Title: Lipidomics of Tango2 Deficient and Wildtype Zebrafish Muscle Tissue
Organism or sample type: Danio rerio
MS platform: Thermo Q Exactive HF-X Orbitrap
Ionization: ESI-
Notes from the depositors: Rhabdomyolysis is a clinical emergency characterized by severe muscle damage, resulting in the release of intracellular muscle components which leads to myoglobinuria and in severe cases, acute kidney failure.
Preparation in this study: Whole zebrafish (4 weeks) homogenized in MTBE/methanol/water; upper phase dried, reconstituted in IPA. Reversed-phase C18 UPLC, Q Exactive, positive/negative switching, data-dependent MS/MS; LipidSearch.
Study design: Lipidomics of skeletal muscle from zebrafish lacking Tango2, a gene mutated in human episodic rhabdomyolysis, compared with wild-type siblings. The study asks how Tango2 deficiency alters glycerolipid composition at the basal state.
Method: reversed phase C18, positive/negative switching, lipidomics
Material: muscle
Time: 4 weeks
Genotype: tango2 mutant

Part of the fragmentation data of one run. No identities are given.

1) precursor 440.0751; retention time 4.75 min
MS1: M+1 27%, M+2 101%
m/z 160.8416 intensidad 100.00
m/z 162.8386 intensidad 3.09
m/z 215.9442 intensidad 5.38
m/z 405.1075 intensidad 3.06
m/z 440.0758 intensidad 27.20

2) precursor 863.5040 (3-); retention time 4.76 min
m/z 435.0185 intensidad 100.00
m/z 702.4987 intensidad 54.89

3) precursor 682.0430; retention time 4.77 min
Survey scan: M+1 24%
m/z 92.9949 intensidad 4.26
m/z 143.0107 intensidad 25.20
m/z 213.0144 intensidad 37.67
m/z 218.1818 intensidad 6.25
m/z 218.2075 intensidad 14.95
m/z 229.0104 intensidad 4.29
m/z 239.0104 intensidad 5.59
m/z 453.0331 intensidad 100.00
m/z 650.0580 intensidad 11.05
m/z 682.0431 intensidad 53.52

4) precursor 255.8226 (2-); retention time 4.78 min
m/z 219.8454 intensidad 100.00

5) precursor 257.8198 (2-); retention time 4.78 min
m/z 219.8455 intensidad 47.39
m/z 221.8425 intensidad 100.00
m/z 257.8192 intensidad 3.04

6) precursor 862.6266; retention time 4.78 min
m/z 141.0998 intensidad 28.41
m/z 213.0148 intensidad 100.00
m/z 219.0462 intensidad 84.55
m/z 225.8910 intensidad 25.37
m/z 348.3443 intensidad 27.94
m/z 435.0224 intensidad 51.33

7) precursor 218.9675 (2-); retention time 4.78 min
m/z 129.8665 intensidad 18.25
m/z 160.8416 intensidad 100.00
m/z 170.9867 intensidad 12.34
m/z 174.9897 intensidad 43.17
m/z 175.0366 intensidad 9.66
m/z 178.9925 intensidad 18.08
m/z 190.9918 intensidad 12.15
m/z 198.9807 intensidad 17.00
m/z 198.9995 intensidad 26.00
m/z 201.8350 intensidad 21.70

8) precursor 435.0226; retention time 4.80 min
m/z 152.9953 intensidad 0.77
m/z 215.8513 intensidad 4.30
m/z 215.8760 intensidad 0.95
m/z 233.0063 intensidad 0.75
m/z 327.0072 intensidad 2.47
m/z 347.0114 intensidad 2.17
m/z 374.9926 intensidad 0.82
m/z 395.0103 intensidad 1.71
m/z 415.0148 intensidad 1.90
m/z 435.0233 intensidad 100.00

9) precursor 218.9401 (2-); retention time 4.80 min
m/z 129.8665 intensidad 12.56
m/z 160.8417 intensidad 100.00
m/z 174.9896 intensidad 45.79
m/z 175.0369 intensidad 12.20
m/z 178.9915 intensidad 20.62
m/z 190.9917 intensidad 15.12
m/z 198.9813 intensidad 16.51
m/z 198.9996 intensidad 22.24
m/z 201.8349 intensidad 25.30
m/z 215.6315 intensidad 49.45

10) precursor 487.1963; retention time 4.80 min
m/z 73.0397 intensidad 34.55
m/z 125.8724 intensidad 52.34
m/z 126.8801 intensidad 19.92
m/z 141.8672 intensidad 6.08
m/z 155.8831 intensidad 5.95
m/z 157.8623 intensidad 12.04
m/z 168.8914 intensidad 7.47
m/z 173.0574 intensidad 6.07
m/z 259.1068 intensidad 50.29
m/z 414.1658 intensidad 100.00

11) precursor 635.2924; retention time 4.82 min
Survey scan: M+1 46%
m/z 60.9238 intensidad 2.47
m/z 60.9270 intensidad 2.31
m/z 78.9580 intensidad 26.03
m/z 149.0010 intensidad 2.42
m/z 215.0310 intensidad 3.20
m/z 215.0666 intensidad 18.87
m/z 215.0984 intensidad 3.75
m/z 267.1182 intensidad 2.55
m/z 367.1689 intensidad 21.23
m/z 635.2917 intensidad 100.00

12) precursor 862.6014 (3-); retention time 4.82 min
m/z 215.6231 intensidad 100.00

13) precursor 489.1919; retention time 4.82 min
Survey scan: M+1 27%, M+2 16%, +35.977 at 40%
m/z 125.8726 intensidad 4.12
m/z 127.8695 intensidad 48.95
m/z 128.8775 intensidad 19.51
m/z 157.8798 intensidad 6.52
m/z 159.8595 intensidad 10.36
m/z 160.8415 intensidad 6.48
m/z 170.8884 intensidad 5.20
m/z 219.1428 intensidad 4.35
m/z 416.1631 intensidad 100.00
m/z 489.1929 intensidad 4.85

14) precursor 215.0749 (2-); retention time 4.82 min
m/z 125.8724 intensidad 100.00
m/z 126.8802 intensidad 9.36
m/z 128.9952 intensidad 3.66
m/z 157.8625 intensidad 28.71
m/z 159.0429 intensidad 3.43
m/z 166.9924 intensidad 10.92
m/z 182.8591 intensidad 9.91
m/z 194.9874 intensidad 15.93
m/z 195.0075 intensidad 4.28
m/z 197.1186 intensidad 4.20

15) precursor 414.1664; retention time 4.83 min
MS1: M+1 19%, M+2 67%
m/z 125.8724 intensidad 21.83
m/z 126.8803 intensidad 53.27
m/z 157.8625 intensidad 3.53
m/z 160.8416 intensidad 19.37
m/z 216.1437 intensidad 7.98
m/z 288.2926 intensidad 1.75
m/z 327.0053 intensidad 1.52
m/z 414.1659 intensidad 100.00

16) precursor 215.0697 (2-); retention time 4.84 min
m/z 125.8724 intensidad 100.00
m/z 126.8804 intensidad 7.10
m/z 128.9951 intensidad 4.90
m/z 157.8625 intensidad 27.64
m/z 166.9922 intensidad 9.66
m/z 182.8591 intensidad 13.23
m/z 194.9877 intensidad 15.25
m/z 195.0072 intensidad 5.86
m/z 197.1189 intensidad 4.42
m/z 215.0699 intensidad 4.10

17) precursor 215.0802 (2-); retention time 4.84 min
m/z 122.8934 intensidad 4.23
m/z 125.8724 intensidad 100.00
m/z 126.8803 intensidad 8.50
m/z 128.9954 intensidad 5.98
m/z 153.1285 intensidad 4.99
m/z 157.8627 intensidad 27.66
m/z 166.9922 intensidad 12.67
m/z 182.8583 intensidad 11.00
m/z 194.9876 intensidad 18.47
m/z 197.1184 intensidad 4.66

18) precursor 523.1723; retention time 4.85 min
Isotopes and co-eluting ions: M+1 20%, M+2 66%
m/z 77.9659 intensidad 2.73
m/z 125.8724 intensidad 35.03
m/z 126.8802 intensidad 12.63
m/z 155.8835 intensidad 8.04
m/z 157.8625 intensidad 9.47
m/z 168.8916 intensidad 4.78
m/z 414.1663 intensidad 100.00
m/z 465.5065 intensidad 2.67
m/z 487.1941 intensidad 11.30

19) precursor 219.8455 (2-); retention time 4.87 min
m/z 129.8663 intensidad 2.09
m/z 159.8931 intensidad 0.66
m/z 160.8416 intensidad 11.80
m/z 161.8564 intensidad 0.75
m/z 184.8758 intensidad 1.31
m/z 201.8341 intensidad 1.39
m/z 201.8797 intensidad 1.06
m/z 202.8868 intensidad 1.51
m/z 219.8454 intensidad 100.00

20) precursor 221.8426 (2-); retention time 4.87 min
m/z 162.8386 intensidad 15.86
m/z 176.8369 intensidad 2.35
m/z 186.8730 intensidad 1.18
m/z 203.8317 intensidad 2.38
m/z 203.8763 intensidad 0.82
m/z 204.8837 intensidad 1.08
m/z 215.7910 intensidad 1.46
m/z 215.8188 intensidad 1.83
m/z 219.8460 intensidad 0.82
m/z 221.8424 intensidad 100.00

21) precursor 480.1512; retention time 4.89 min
m/z 78.9581 intensidad 4.66
m/z 125.8725 intensidad 19.98
m/z 126.8803 intensidad 8.17
m/z 140.0112 intensidad 3.55
m/z 141.8676 intensidad 3.46
m/z 157.8627 intensidad 4.07
m/z 168.8913 intensidad 2.99
m/z 196.0381 intensidad 9.84
m/z 283.2647 intensidad 100.00
m/z 407.1221 intensidad 40.89

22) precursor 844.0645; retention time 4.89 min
m/z 118.1251 intensidad 27.69
m/z 219.1634 intensidad 100.00
m/z 701.6483 intensidad 29.39
m/z 826.3226 intensidad 39.50

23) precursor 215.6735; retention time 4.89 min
m/z 153.1289 intensidad 15.86
m/z 157.8624 intensidad 100.00
m/z 159.0414 intensidad 14.80
m/z 166.9933 intensidad 24.69
m/z 170.8709 intensidad 31.24
m/z 194.9872 intensidad 45.77
m/z 197.1178 intensidad 11.02
m/z 205.6525 intensidad 9.21

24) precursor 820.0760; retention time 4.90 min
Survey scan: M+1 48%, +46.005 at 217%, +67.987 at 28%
m/z 77.8935 intensidad 14.50
m/z 219.1544 intensidad 75.20
m/z 548.4719 intensidad 17.63
m/z 820.0773 intensidad 100.00

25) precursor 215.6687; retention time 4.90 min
m/z 153.1284 intensidad 10.97
m/z 157.8624 intensidad 100.00
m/z 166.9930 intensidad 29.53
m/z 170.8708 intensidad 19.06
m/z 194.9878 intensidad 52.85
m/z 195.0057 intensidad 17.44

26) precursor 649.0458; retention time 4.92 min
m/z 213.0147 intensidad 2.78
m/z 215.2126 intensidad 15.95
m/z 347.0140 intensidad 2.94
m/z 367.0178 intensidad 1.93
m/z 387.0219 intensidad 1.88
m/z 434.0299 intensidad 1.43
m/z 435.0232 intensidad 21.86
m/z 580.0486 intensidad 3.39
m/z 629.0360 intensidad 4.50
m/z 649.0460 intensidad 100.00

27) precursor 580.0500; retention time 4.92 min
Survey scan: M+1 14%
m/z 78.9580 intensidad 1.10
m/z 215.8461 intensidad 8.39
m/z 347.0304 intensidad 0.75
m/z 367.0353 intensidad 8.56
m/z 381.7724 intensidad 0.77
m/z 471.0301 intensidad 0.88
m/z 491.0493 intensidad 1.39
m/z 559.0359 intensidad 1.61
m/z 560.0446 intensidad 2.04
m/z 580.0501 intensidad 100.00

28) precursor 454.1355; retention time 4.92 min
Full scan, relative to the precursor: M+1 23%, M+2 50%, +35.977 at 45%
m/z 59.0128 intensidad 2.63
m/z 98.9334 intensidad 2.35
m/z 125.8724 intensidad 42.87
m/z 126.8801 intensidad 19.45
m/z 129.8662 intensidad 3.56
m/z 155.8829 intensidad 6.16
m/z 157.8622 intensidad 8.90
m/z 168.8910 intensidad 5.15
m/z 381.1063 intensidad 100.00
m/z 454.1381 intensidad 3.31

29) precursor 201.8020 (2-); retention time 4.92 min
m/z 141.8674 intensidad 5.40
m/z 159.8781 intensidad 2.02
m/z 159.8933 intensidad 6.13
m/z 164.8356 intensidad 100.00
m/z 166.8327 intensidad 31.71
m/z 201.8018 intensidad 86.47
m/z 219.8453 intensidad 4.58

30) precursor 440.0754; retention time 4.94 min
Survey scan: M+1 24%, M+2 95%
m/z 160.8416 intensidad 100.00
m/z 215.9377 intensidad 2.59
m/z 405.1061 intensidad 3.98
m/z 440.0752 intensidad 40.75

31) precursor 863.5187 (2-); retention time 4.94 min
m/z 216.2067 intensidad 100.00
m/z 435.0241 intensidad 45.75
m/z 580.0467 intensidad 17.77
m/z 650.0494 intensidad 15.54
m/z 682.0366 intensidad 10.96

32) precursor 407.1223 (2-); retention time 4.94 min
m/z 60.7444 intensidad 3.06
m/z 125.8724 intensidad 22.79
m/z 126.8803 intensidad 57.03
m/z 128.8771 intensidad 4.16
m/z 157.8627 intensidad 2.80
m/z 215.9164 intensidad 18.62
m/z 347.0104 intensidad 2.97
m/z 367.0201 intensidad 3.22
m/z 387.0288 intensidad 2.80
m/z 407.1220 intensidad 100.00

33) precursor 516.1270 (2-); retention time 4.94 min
m/z 60.8075 intensidad 11.36
m/z 102.7439 intensidad 8.00
m/z 125.8722 intensidad 39.67
m/z 141.8664 intensidad 7.65
m/z 160.8416 intensidad 9.45
m/z 162.8386 intensidad 16.94
m/z 195.8103 intensidad 8.45
m/z 215.4695 intensidad 100.00
m/z 227.1534 intensidad 8.23
m/z 407.1228 intensidad 90.53

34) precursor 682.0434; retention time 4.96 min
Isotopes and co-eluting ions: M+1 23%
m/z 143.0105 intensidad 22.00
m/z 213.0145 intensidad 33.98
m/z 219.0371 intensidad 16.39
m/z 229.0099 intensidad 4.42
m/z 239.0126 intensidad 4.90
m/z 301.6989 intensidad 3.83
m/z 387.0287 intensidad 3.83
m/z 453.0333 intensidad 100.00
m/z 650.0566 intensidad 10.74
m/z 682.0435 intensidad 49.10

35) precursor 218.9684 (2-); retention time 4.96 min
m/z 60.9200 intensidad 11.27
m/z 129.8665 intensidad 13.31
m/z 160.8416 intensidad 100.00
m/z 170.9866 intensidad 11.59
m/z 174.9893 intensidad 48.96
m/z 175.0367 intensidad 11.43
m/z 178.9927 intensidad 20.94
m/z 198.9814 intensidad 18.06
m/z 198.9996 intensidad 27.69
m/z 201.8346 intensidad 15.78

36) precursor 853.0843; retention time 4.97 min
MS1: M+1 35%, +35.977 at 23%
m/z 76.9907 intensidad 17.19
m/z 213.0132 intensidad 16.83
m/z 217.1893 intensidad 15.38
m/z 263.8804 intensidad 15.83
m/z 510.6711 intensidad 15.78
m/z 709.1280 intensidad 16.55
m/z 853.0863 intensidad 100.00

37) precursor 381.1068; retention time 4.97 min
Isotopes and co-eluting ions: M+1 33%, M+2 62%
m/z 96.9592 intensidad 21.22
m/z 125.8726 intensidad 31.13
m/z 126.8803 intensidad 84.57
m/z 154.0531 intensidad 12.99
m/z 208.0752 intensidad 14.34
m/z 218.1839 intensidad 8.13
m/z 218.2097 intensidad 9.20
m/z 240.0653 intensidad 13.55
m/z 340.9816 intensidad 17.21
m/z 381.1065 intensidad 100.00

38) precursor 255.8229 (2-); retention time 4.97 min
m/z 219.8455 intensidad 100.00

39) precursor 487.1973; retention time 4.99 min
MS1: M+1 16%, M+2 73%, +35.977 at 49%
m/z 73.0398 intensidad 10.38
m/z 125.8724 intensidad 49.24
m/z 126.8803 intensidad 21.13
m/z 155.8832 intensidad 6.35
m/z 157.8626 intensidad 7.50
m/z 168.8913 intensidad 5.94
m/z 216.0200 intensidad 7.93
m/z 259.1068 intensidad 16.60
m/z 414.1658 intensidad 100.00

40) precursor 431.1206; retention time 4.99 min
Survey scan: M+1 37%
m/z 143.0493 intensidad 5.29
m/z 171.0559 intensidad 6.62
m/z 173.0578 intensidad 40.50
m/z 199.0374 intensidad 64.89
m/z 211.0689 intensidad 4.73
m/z 216.0008 intensidad 15.08
m/z 231.0100 intensidad 9.61
m/z 231.0751 intensidad 100.00
m/z 390.9965 intensidad 8.22
m/z 411.0030 intensidad 9.14

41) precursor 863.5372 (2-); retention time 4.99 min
m/z 219.0349 intensidad 74.64
m/z 435.0190 intensidad 100.00
m/z 475.0355 intensidad 35.04
m/z 649.0460 intensidad 30.66

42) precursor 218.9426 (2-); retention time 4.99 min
m/z 129.8666 intensidad 13.33
m/z 160.8416 intensidad 100.00
m/z 170.9866 intensidad 15.51
m/z 174.9897 intensidad 60.52
m/z 178.9919 intensidad 21.09
m/z 190.9919 intensidad 14.33
m/z 198.9807 intensidad 22.53
m/z 199.0001 intensidad 28.62
m/z 201.8355 intensidad 20.74
m/z 201.8796 intensidad 11.18

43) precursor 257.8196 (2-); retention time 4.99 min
m/z 218.1473 intensidad 2.84
m/z 219.8454 intensidad 49.02
m/z 221.8424 intensidad 100.00
m/z 257.8195 intensidad 2.17

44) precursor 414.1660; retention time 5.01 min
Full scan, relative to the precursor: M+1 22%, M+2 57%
m/z 125.8725 intensidad 21.37
m/z 126.8803 intensidad 54.20
m/z 157.8625 intensidad 3.42
m/z 160.8419 intensidad 2.49
m/z 215.0771 intensidad 6.09
m/z 288.2931 intensidad 2.03
m/z 414.1660 intensidad 100.00

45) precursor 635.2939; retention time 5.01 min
m/z 60.9223 intensidad 21.53
m/z 78.9582 intensidad 26.10
m/z 215.0294 intensidad 13.43
m/z 215.0603 intensidad 84.72
m/z 215.0959 intensidad 30.40
m/z 215.1248 intensidad 10.93
m/z 215.1500 intensidad 9.70
m/z 367.1685 intensidad 23.13
m/z 391.1510 intensidad 10.63
m/z 635.2913 intensidad 100.00

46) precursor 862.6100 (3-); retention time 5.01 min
m/z 219.1234 intensidad 100.00
m/z 435.0194 intensidad 31.97

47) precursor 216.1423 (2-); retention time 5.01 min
m/z 125.8724 intensidad 100.00
m/z 126.8807 intensidad 7.62
m/z 145.0264 intensidad 3.30
m/z 157.8626 intensidad 26.07
m/z 170.8698 intensidad 3.59
m/z 172.9928 intensidad 8.89

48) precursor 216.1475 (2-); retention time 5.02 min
m/z 61.9874 intensidad 2.17
m/z 125.8724 intensidad 100.00
m/z 126.8808 intensidad 8.18
m/z 145.0268 intensidad 3.05
m/z 157.8625 intensidad 27.88
m/z 170.8712 intensidad 3.74
m/z 172.9926 intensidad 9.20
m/z 219.1147 intensidad 2.90

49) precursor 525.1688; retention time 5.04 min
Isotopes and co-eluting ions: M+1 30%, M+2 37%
m/z 125.8726 intensidad 25.34
m/z 126.8806 intensidad 8.79
m/z 127.8696 intensidad 39.31
m/z 128.8775 intensidad 10.43
m/z 157.8804 intensidad 8.09
m/z 159.8595 intensidad 14.03
m/z 414.1663 intensidad 53.91
m/z 416.1637 intensidad 100.00
m/z 487.1971 intensidad 6.85
m/z 489.1904 intensidad 13.77

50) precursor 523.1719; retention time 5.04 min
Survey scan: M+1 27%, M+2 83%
m/z 125.8725 intensidad 38.84
m/z 126.8803 intensidad 12.04
m/z 155.8833 intensidad 7.79
m/z 157.8626 intensidad 8.78
m/z 168.8911 intensidad 4.57
m/z 219.1353 intensidad 7.01
m/z 414.1661 intensidad 100.00
m/z 487.1971 intensidad 8.87

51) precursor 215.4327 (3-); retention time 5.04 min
m/z 122.8935 intensidad 2.17
m/z 125.8725 intensidad 100.00
m/z 126.8803 intensidad 3.70
m/z 157.8625 intensidad 26.59
m/z 166.9915 intensidad 3.59
m/z 170.8708 intensidad 3.40
m/z 182.8599 intensidad 3.98
m/z 194.9877 intensidad 9.19
m/z 217.5443 intensidad 5.49

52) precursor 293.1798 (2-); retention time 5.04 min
m/z 60.9242 intensidad 1.60
m/z 92.9950 intensidad 1.32
m/z 96.9592 intensidad 47.88
m/z 215.0719 intensidad 3.22
m/z 215.0983 intensidad 8.20
m/z 233.0038 intensidad 1.23
m/z 242.9866 intensidad 1.64
m/z 252.9889 intensidad 3.51
m/z 272.9960 intensidad 3.06
m/z 293.1798 intensidad 100.00

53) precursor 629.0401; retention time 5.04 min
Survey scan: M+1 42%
m/z 60.9193 intensidad 3.19
m/z 60.9223 intensidad 1.89
m/z 135.8526 intensidad 1.40
m/z 215.0628 intensidad 8.41
m/z 215.0895 intensidad 14.93
m/z 268.8654 intensidad 1.44
m/z 365.1793 intensidad 1.39
m/z 501.0129 intensidad 2.35
m/z 609.0306 intensidad 3.06
m/z 629.0390 intensidad 100.00

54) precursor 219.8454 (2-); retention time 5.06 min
m/z 129.8666 intensidad 2.25
m/z 160.8415 intensidad 7.21
m/z 161.8562 intensidad 0.52
m/z 184.8765 intensidad 1.37
m/z 201.8349 intensidad 2.40
m/z 201.8799 intensidad 1.08
m/z 202.8868 intensidad 1.45
m/z 219.8454 intensidad 100.00

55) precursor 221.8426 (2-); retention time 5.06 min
m/z 154.9919 intensidad 0.66
m/z 162.8386 intensidad 10.44
m/z 176.8368 intensidad 2.56
m/z 201.8790 intensidad 0.92
m/z 202.8870 intensidad 0.73
m/z 203.8314 intensidad 2.75
m/z 203.8752 intensidad 0.65
m/z 204.8835 intensidad 1.09
m/z 219.8446 intensidad 0.83
m/z 221.8425 intensidad 100.00

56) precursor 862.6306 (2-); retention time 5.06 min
m/z 60.5656 intensidad 29.03
m/z 99.1363 intensidad 29.05
m/z 172.8873 intensidad 29.64
m/z 196.0473 intensidad 29.17
m/z 207.2354 intensidad 29.17
m/z 213.0145 intensidad 80.52
m/z 219.1126 intensidad 100.00
m/z 219.1384 intensidad 56.85
m/z 222.4313 intensidad 27.98
m/z 235.1299 intensidad 26.68

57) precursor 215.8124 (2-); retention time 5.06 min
m/z 122.8934 intensidad 2.19
m/z 125.8724 intensidad 100.00
m/z 126.8804 intensidad 7.59
m/z 157.8625 intensidad 26.98
m/z 170.8702 intensidad 3.94
m/z 219.1047 intensidad 3.22

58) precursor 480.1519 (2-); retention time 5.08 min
m/z 60.9193 intensidad 4.20
m/z 125.8725 intensidad 48.71
m/z 126.8803 intensidad 22.22
m/z 155.8835 intensidad 6.79
m/z 157.8626 intensidad 12.90
m/z 168.8915 intensidad 5.79
m/z 196.0378 intensidad 5.61
m/z 283.2649 intensidad 72.17
m/z 301.7036 intensidad 6.20
m/z 407.1220 intensidad 100.00

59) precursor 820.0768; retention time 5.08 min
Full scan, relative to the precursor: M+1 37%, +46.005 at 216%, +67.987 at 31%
m/z 126.0682 intensidad 14.15
m/z 219.1373 intensidad 29.20
m/z 219.1619 intensidad 38.40
m/z 682.1537 intensidad 17.68
m/z 700.0132 intensidad 15.66
m/z 820.0760 intensidad 100.00

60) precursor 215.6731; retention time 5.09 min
m/z 157.8628 intensidad 100.00
m/z 166.9924 intensidad 20.43
m/z 169.4813 intensidad 10.93
m/z 170.8711 intensidad 30.83
m/z 192.4950 intensidad 10.08
m/z 194.9883 intensidad 44.36
m/z 195.0053 intensidad 15.71
m/z 197.1187 intensidad 12.40

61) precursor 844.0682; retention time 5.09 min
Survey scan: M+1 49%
m/z 219.1404 intensidad 100.00
m/z 466.4474 intensidad 31.62
m/z 497.8242 intensidad 33.20
m/z 826.1164 intensidad 41.77
m/z 844.0673 intensidad 41.46

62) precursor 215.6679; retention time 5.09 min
m/z 153.1284 intensidad 12.01
m/z 157.8622 intensidad 100.00
m/z 158.6582 intensidad 8.62
m/z 159.0426 intensidad 11.53
m/z 166.9921 intensidad 19.91
m/z 170.8707 intensidad 30.91
m/z 194.9870 intensidad 35.99
m/z 195.0063 intensidad 16.42
m/z 197.1175 intensidad 9.17

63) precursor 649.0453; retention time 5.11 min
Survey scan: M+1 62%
m/z 213.0138 intensidad 2.25
m/z 215.2020 intensidad 2.26
m/z 215.2280 intensidad 8.74
m/z 347.0136 intensidad 1.14
m/z 367.0175 intensidad 0.99
m/z 387.0259 intensidad 1.03
m/z 435.0228 intensidad 14.61
m/z 580.0522 intensidad 2.15
m/z 629.0377 intensidad 3.49
m/z 649.0460 intensidad 100.00

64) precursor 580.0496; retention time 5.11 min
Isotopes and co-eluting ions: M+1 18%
m/z 60.9251 intensidad 0.80
m/z 60.9283 intensidad 1.19
m/z 367.0349 intensidad 8.75
m/z 377.1007 intensidad 0.72
m/z 460.3972 intensidad 0.71
m/z 491.0418 intensidad 1.96
m/z 511.0511 intensidad 0.91
m/z 559.0362 intensidad 1.83
m/z 560.0447 intensidad 1.50
m/z 580.0499 intensidad 100.00

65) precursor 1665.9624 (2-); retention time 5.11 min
m/z 134.5220 intensidad 12.98
m/z 180.8898 intensidad 14.87
m/z 215.9757 intensidad 100.00
m/z 216.0019 intensidad 30.88
m/z 290.2307 intensidad 13.73
m/z 311.6850 intensidad 14.95
m/z 332.0077 intensidad 11.99
m/z 378.5452 intensidad 13.43
m/z 417.3501 intensidad 14.54
m/z 1586.7954 intensidad 15.62

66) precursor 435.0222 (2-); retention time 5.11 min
m/z 60.7292 intensidad 0.78
m/z 60.7322 intensidad 0.80
m/z 216.0484 intensidad 4.33
m/z 216.0735 intensidad 1.04
m/z 327.0075 intensidad 2.43
m/z 347.0125 intensidad 2.43
m/z 374.9901 intensidad 0.77
m/z 395.0109 intensidad 0.72
m/z 415.0204 intensidad 2.73
m/z 435.0233 intensidad 100.00

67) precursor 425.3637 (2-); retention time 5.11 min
m/z 60.7293 intensidad 7.59
m/z 69.4098 intensidad 4.88
m/z 96.9594 intensidad 14.17
m/z 216.0474 intensidad 45.58
m/z 356.0246 intensidad 5.07
m/z 363.3641 intensidad 42.63
m/z 385.0017 intensidad 13.48
m/z 405.0183 intensidad 8.62
m/z 407.3545 intensidad 55.37
m/z 425.3651 intensidad 100.00

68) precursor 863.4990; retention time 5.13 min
m/z 69.9027 intensidad 18.65
m/z 121.0354 intensidad 17.57
m/z 213.0136 intensidad 45.17
m/z 216.1960 intensidad 84.38
m/z 216.2228 intensidad 100.00
m/z 278.2684 intensidad 22.94
m/z 323.0794 intensidad 20.27
m/z 364.1853 intensidad 20.27

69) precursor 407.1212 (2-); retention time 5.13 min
m/z 125.8724 intensidad 23.96
m/z 126.8804 intensidad 65.28
m/z 219.0222 intensidad 5.36
m/z 219.0480 intensidad 10.22
m/z 326.9894 intensidad 4.50
m/z 346.9995 intensidad 5.36
m/z 367.0186 intensidad 4.93
m/z 384.2952 intensidad 2.87
m/z 387.0223 intensidad 4.10
m/z 407.1213 intensidad 100.00

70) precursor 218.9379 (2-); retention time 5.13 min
m/z 129.8666 intensidad 29.40
m/z 160.8416 intensidad 100.00
m/z 174.9896 intensidad 52.15
m/z 178.9922 intensidad 17.58
m/z 190.9914 intensidad 13.59
m/z 198.9813 intensidad 20.37
m/z 198.9996 intensidad 23.05
m/z 201.8346 intensidad 26.25
m/z 215.6190 intensidad 16.92
m/z 215.6454 intensidad 38.31

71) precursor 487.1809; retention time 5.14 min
m/z 73.0397 intensidad 36.43
m/z 85.0396 intensidad 3.31
m/z 125.8724 intensidad 41.89
m/z 126.8804 intensidad 22.09
m/z 155.8826 intensidad 3.62
m/z 157.8623 intensidad 11.17
m/z 168.8912 intensidad 7.04
m/z 259.1067 intensidad 46.14
m/z 414.1659 intensidad 100.00
m/z 487.1837 intensidad 32.59

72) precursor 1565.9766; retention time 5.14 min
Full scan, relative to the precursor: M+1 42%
m/z 142.1867 intensidad 24.27
m/z 172.5683 intensidad 26.81
m/z 200.1295 intensidad 25.29
m/z 203.9590 intensidad 28.47
m/z 241.5603 intensidad 29.20
m/z 266.6926 intensidad 25.88
m/z 286.9419 intensidad 26.17
m/z 301.6556 intensidad 100.00
m/z 710.8359 intensidad 95.95

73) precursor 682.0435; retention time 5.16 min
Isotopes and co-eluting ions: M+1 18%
m/z 92.9946 intensidad 6.08
m/z 143.0108 intensidad 20.67
m/z 213.0147 intensidad 38.21
m/z 218.1842 intensidad 7.92
m/z 218.2101 intensidad 13.78
m/z 229.0094 intensidad 4.62
m/z 239.0106 intensidad 4.29
m/z 453.0335 intensidad 100.00
m/z 650.0504 intensidad 11.18
m/z 682.0431 intensidad 44.48

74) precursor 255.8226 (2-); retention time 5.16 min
m/z 219.8454 intensidad 100.00

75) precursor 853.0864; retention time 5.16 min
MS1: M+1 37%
m/z 92.0936 intensidad 21.39
m/z 102.9199 intensidad 20.94
m/z 115.9188 intensidad 23.29
m/z 212.9773 intensidad 21.97
m/z 369.1595 intensidad 22.31
m/z 853.0851 intensidad 100.00

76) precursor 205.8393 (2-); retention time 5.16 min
m/z 125.8724 intensidad 100.00
m/z 157.8625 intensidad 25.76
m/z 160.8416 intensidad 26.76
m/z 161.8494 intensidad 27.03
m/z 205.8407 intensidad 3.32

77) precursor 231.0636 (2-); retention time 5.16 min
m/z 99.9248 intensidad 11.50
m/z 127.8693 intensidad 14.65
m/z 159.0422 intensidad 40.67
m/z 167.0672 intensidad 24.52
m/z 175.9417 intensidad 10.34
m/z 184.9501 intensidad 35.45
m/z 187.0732 intensidad 9.91
m/z 190.9926 intensidad 11.60
m/z 211.0009 intensidad 16.10
m/z 231.0637 intensidad 100.00

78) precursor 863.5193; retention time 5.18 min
m/z 100.0002 intensidad 19.71
m/z 178.8299 intensidad 17.18
m/z 213.0150 intensidad 49.82
m/z 218.1580 intensidad 100.00
m/z 301.7009 intensidad 21.50
m/z 439.9214 intensidad 18.23
m/z 648.8644 intensidad 16.80
m/z 723.2511 intensidad 17.92

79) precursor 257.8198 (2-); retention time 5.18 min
m/z 219.8455 intensidad 47.49
m/z 221.8424 intensidad 100.00
m/z 257.8200 intensidad 2.69

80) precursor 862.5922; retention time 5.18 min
m/z 78.9320 intensidad 12.97
m/z 126.0107 intensidad 12.27
m/z 213.0157 intensidad 22.65
m/z 215.9937 intensidad 29.98
m/z 216.0196 intensidad 100.00
m/z 276.1940 intensidad 14.01
m/z 369.4526 intensidad 13.33
m/z 376.9824 intensidad 14.01
m/z 444.4622 intensidad 13.92

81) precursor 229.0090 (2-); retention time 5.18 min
m/z 80.9159 intensidad 41.16
m/z 92.9948 intensidad 2.78
m/z 125.8723 intensidad 8.81
m/z 142.9919 intensidad 2.04
m/z 181.8974 intensidad 5.18
m/z 188.9967 intensidad 3.75
m/z 204.8848 intensidad 3.33
m/z 209.0028 intensidad 5.03
m/z 218.7815 intensidad 2.96
m/z 229.0101 intensidad 100.00

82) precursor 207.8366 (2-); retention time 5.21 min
m/z 125.8724 intensidad 52.10
m/z 127.8695 intensidad 100.00
m/z 157.8626 intensidad 13.07
m/z 159.8596 intensidad 26.73
m/z 162.8386 intensidad 41.72
m/z 163.8465 intensidad 38.70
m/z 163.9855 intensidad 2.03
m/z 176.8587 intensidad 2.75
m/z 207.8375 intensidad 4.82
m/z 217.6382 intensidad 4.61

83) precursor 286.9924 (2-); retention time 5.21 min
m/z 59.0239 intensidad 4.30
m/z 60.7884 intensidad 4.62
m/z 73.0395 intensidad 3.95
m/z 215.5950 intensidad 21.91
m/z 216.9895 intensidad 4.21
m/z 226.9923 intensidad 4.37
m/z 236.9949 intensidad 5.69
m/z 246.9993 intensidad 5.42
m/z 266.9845 intensidad 24.44
m/z 286.9921 intensidad 100.00

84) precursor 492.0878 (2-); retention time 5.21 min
m/z 60.7851 intensidad 5.11
m/z 60.7882 intensidad 3.96
m/z 160.8415 intensidad 4.44
m/z 162.8387 intensidad 100.00
m/z 202.8871 intensidad 3.28
m/z 215.6186 intensidad 30.20
m/z 220.8534 intensidad 29.54
m/z 249.7315 intensidad 3.10
m/z 456.1330 intensidad 17.63
m/z 472.0274 intensidad 3.40

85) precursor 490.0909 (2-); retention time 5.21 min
m/z 60.6940 intensidad 4.04
m/z 125.8724 intensidad 3.21
m/z 160.8416 intensidad 100.00
m/z 162.8385 intensidad 5.35
m/z 216.4446 intensidad 17.49
m/z 218.8584 intensidad 2.81
m/z 416.1656 intensidad 3.18
m/z 417.1651 intensidad 7.66
m/z 455.1227 intensidad 4.14
m/z 490.0918 intensidad 13.59

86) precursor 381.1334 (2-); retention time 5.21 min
m/z 96.9593 intensidad 13.42
m/z 125.8722 intensidad 4.10
m/z 126.8802 intensidad 9.86
m/z 154.0527 intensidad 8.82
m/z 208.0750 intensidad 11.63
m/z 216.4349 intensidad 20.83
m/z 240.0656 intensidad 8.89
m/z 340.9805 intensidad 13.90
m/z 360.9911 intensidad 5.31
m/z 381.1371 intensidad 100.00

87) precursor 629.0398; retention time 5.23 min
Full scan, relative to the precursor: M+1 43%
m/z 164.8340 intensidad 1.62
m/z 265.0812 intensidad 1.40
m/z 301.6979 intensidad 2.24
m/z 347.0155 intensidad 1.73
m/z 606.4944 intensidad 1.55
m/z 609.0371 intensidad 2.80
m/z 629.0398 intensidad 100.00

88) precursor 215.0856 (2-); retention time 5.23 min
m/z 122.8936 intensidad 4.26
m/z 125.8724 intensidad 100.00
m/z 126.8801 intensidad 8.18
m/z 157.8625 intensidad 27.88
m/z 166.9919 intensidad 6.32
m/z 170.8702 intensidad 4.62
m/z 182.8591 intensidad 7.65
m/z 186.8979 intensidad 3.48
m/z 194.9879 intensidad 11.13
m/z 219.1514 intensidad 4.66

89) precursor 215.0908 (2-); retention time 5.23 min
m/z 122.8933 intensidad 5.51
m/z 125.8724 intensidad 100.00
m/z 126.8803 intensidad 6.95
m/z 128.9953 intensidad 4.15
m/z 157.8624 intensidad 28.98
m/z 166.9923 intensidad 6.38
m/z 170.8711 intensidad 3.80
m/z 182.8597 intensidad 7.70
m/z 186.8974 intensidad 3.56
m/z 194.9877 intensidad 10.89

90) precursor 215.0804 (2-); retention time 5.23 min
m/z 122.8935 intensidad 3.81
m/z 125.8724 intensidad 100.00
m/z 126.8802 intensidad 7.67
m/z 157.8625 intensidad 27.44
m/z 166.9920 intensidad 5.85
m/z 170.8709 intensidad 4.84
m/z 182.8597 intensidad 7.84
m/z 186.8980 intensidad 3.31
m/z 194.9880 intensidad 10.61
m/z 219.1308 intensidad 5.23

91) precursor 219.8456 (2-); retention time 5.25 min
m/z 129.8663 intensidad 1.63
m/z 159.8932 intensidad 0.56
m/z 160.8415 intensidad 8.33
m/z 161.8563 intensidad 0.53
m/z 166.8663 intensidad 0.53
m/z 184.8759 intensidad 1.10
m/z 201.8349 intensidad 1.32
m/z 201.8795 intensidad 1.01
m/z 202.8868 intensidad 1.64
m/z 219.8454 intensidad 100.00

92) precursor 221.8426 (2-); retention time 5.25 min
m/z 162.8386 intensidad 10.42
m/z 176.8368 intensidad 1.63
m/z 184.8762 intensidad 0.64
m/z 186.8730 intensidad 0.80
m/z 202.8869 intensidad 0.87
m/z 203.8320 intensidad 2.57
m/z 203.8763 intensidad 0.66
m/z 204.8834 intensidad 1.28
m/z 215.8053 intensidad 2.36
m/z 221.8425 intensidad 100.00

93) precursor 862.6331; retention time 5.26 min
m/z 172.9478 intensidad 54.39
m/z 213.0148 intensidad 100.00
m/z 340.8411 intensidad 50.13
m/z 753.9955 intensidad 52.69

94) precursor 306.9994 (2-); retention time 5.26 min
m/z 60.6338 intensidad 4.22
m/z 96.9589 intensidad 6.29
m/z 217.3226 intensidad 15.25
m/z 238.9935 intensidad 2.79
m/z 240.9895 intensidad 5.65
m/z 246.9994 intensidad 4.75
m/z 265.1486 intensidad 2.60
m/z 266.9840 intensidad 10.50
m/z 286.9915 intensidad 27.86
m/z 306.9999 intensidad 100.00

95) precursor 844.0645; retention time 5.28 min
m/z 60.9200 intensidad 100.00
m/z 104.8942 intensidad 52.64
m/z 108.0055 intensidad 46.97
m/z 245.1062 intensidad 53.96
m/z 254.2340 intensidad 48.63
m/z 320.1572 intensidad 56.59
m/z 373.0720 intensidad 56.30
m/z 702.1352 intensidad 85.40
m/z 773.6727 intensidad 51.56
m/z 844.0718 intensidad 80.62

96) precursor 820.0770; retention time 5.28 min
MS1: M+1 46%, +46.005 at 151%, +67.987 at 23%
m/z 71.0721 intensidad 16.89
m/z 75.9467 intensidad 15.83
m/z 219.0218 intensidad 28.39
m/z 219.0469 intensidad 47.83
m/z 363.1092 intensidad 19.08
m/z 516.1339 intensidad 16.86
m/z 820.0846 intensidad 100.00

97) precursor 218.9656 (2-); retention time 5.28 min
m/z 127.8693 intensidad 13.48
m/z 129.8667 intensidad 28.99
m/z 160.8416 intensidad 100.00
m/z 170.9866 intensidad 15.23
m/z 174.9898 intensidad 50.21
m/z 178.9924 intensidad 14.20
m/z 198.9819 intensidad 23.01
m/z 198.9997 intensidad 18.45
m/z 201.8342 intensidad 32.17
m/z 201.8792 intensidad 13.99

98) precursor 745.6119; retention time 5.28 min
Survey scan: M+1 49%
m/z 60.6654 intensidad 9.97
m/z 60.6714 intensidad 23.21
m/z 67.0866 intensidad 9.62
m/z 169.7932 intensidad 12.34
m/z 216.7419 intensidad 100.00
m/z 291.5345 intensidad 12.95

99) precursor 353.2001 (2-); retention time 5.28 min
m/z 60.6709 intensidad 4.93
m/z 96.9592 intensidad 31.32
m/z 102.9476 intensidad 7.72
m/z 146.9375 intensidad 7.76
m/z 216.7325 intensidad 21.51
m/z 266.9871 intensidad 4.42
m/z 301.7009 intensidad 5.34
m/z 312.9923 intensidad 7.45
m/z 332.9857 intensidad 5.48
m/z 353.2009 intensidad 100.00

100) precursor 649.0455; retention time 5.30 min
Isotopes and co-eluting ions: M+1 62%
m/z 213.0139 intensidad 2.76
m/z 215.2030 intensidad 5.96
m/z 215.2291 intensidad 11.49
m/z 347.0113 intensidad 2.73
m/z 387.0256 intensidad 2.14
m/z 435.0224 intensidad 19.62
m/z 561.0256 intensidad 1.42
m/z 580.0522 intensidad 1.59
m/z 629.0392 intensidad 3.25
m/z 649.0461 intensidad 100.00
